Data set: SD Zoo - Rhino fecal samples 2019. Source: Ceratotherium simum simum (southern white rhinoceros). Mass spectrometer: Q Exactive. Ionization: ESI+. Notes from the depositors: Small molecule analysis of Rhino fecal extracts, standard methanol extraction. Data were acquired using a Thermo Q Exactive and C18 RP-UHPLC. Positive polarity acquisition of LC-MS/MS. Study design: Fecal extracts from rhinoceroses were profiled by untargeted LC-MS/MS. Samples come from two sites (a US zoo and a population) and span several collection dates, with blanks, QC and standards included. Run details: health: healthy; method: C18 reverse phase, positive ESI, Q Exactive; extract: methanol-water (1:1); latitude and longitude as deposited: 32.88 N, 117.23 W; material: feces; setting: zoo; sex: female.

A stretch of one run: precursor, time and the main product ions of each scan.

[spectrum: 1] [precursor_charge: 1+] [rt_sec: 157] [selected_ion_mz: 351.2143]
m/z  相対強度
351.215  1.000
295.486  0.074
279.160  0.065
220.286  0.055
199.686  0.058
180.317  0.068
125.281  0.068
99.749  0.061
90.290  0.051
89.544  0.053
77.565  0.061
76.207  0.061
64.630  0.058

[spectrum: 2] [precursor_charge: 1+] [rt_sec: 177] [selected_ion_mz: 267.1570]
m/z  相対強度
267.157  1.000
65.036  0.038

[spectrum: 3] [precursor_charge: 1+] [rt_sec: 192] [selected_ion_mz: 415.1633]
m/z  相対強度
415.164  0.228
264.083  0.023
263.080  0.451
246.073  0.056
245.070  1.000
227.059  0.317
209.048  0.031

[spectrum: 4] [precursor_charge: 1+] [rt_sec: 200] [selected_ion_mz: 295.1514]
m/z  相対強度
295.152  1.000
288.127  0.151
277.142  0.285
267.102  0.750
253.086  0.360
249.091  0.523
237.110  0.146
225.091  0.295
221.096  0.249
64.979  0.116

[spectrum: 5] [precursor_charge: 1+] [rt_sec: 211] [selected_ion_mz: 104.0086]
m/z  相対強度
99.003  0.071
97.008  1.000
95.049  0.023
78.997  0.225
60.987  0.118
58.066  0.038

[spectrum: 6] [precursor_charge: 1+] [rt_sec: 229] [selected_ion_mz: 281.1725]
m/z  相対強度
281.172  1.000
255.988  0.066
187.076  0.099
107.049  0.254
98.015  0.054
63.019  0.052
52.968  0.052

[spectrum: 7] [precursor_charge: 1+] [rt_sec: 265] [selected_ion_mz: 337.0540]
m/z  相対強度
337.055  0.284
230.197  0.026
213.002  0.785
211.994  0.123
180.040  0.034
165.125  0.024
148.050  1.000
147.042  0.344

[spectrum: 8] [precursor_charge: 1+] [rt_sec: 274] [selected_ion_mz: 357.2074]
m/z  相対強度
357.208  0.557
294.213  0.121
293.209  1.000
153.052  0.065
97.026  0.077

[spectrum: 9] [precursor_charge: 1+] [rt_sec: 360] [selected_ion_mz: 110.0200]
m/z  相対強度
97.010  0.024
96.009  0.083
90.948  0.025
88.004  0.054
87.004  1.000
86.006  0.023
77.999  0.141
72.937  0.046
67.055  0.028

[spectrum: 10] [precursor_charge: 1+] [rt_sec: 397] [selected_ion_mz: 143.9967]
m/z  相対強度
122.019  0.790
121.966  0.346
120.981  0.036
120.965  0.061
116.002  0.047
103.956  0.034
102.970  0.175
97.008  0.066
88.023  0.426
84.960  1.000
79.018  0.939
70.013  0.230
62.929  0.067
56.965  0.111

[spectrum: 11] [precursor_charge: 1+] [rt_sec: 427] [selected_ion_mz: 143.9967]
m/z  相対強度
134.012  0.041
122.019  0.284
121.966  0.294
120.965  0.062
116.972  0.030
102.970  0.073
100.112  0.031
97.028  0.032
88.023  0.414
84.960  0.530
79.018  1.000
70.013  0.205
62.929  0.062
56.965  0.088
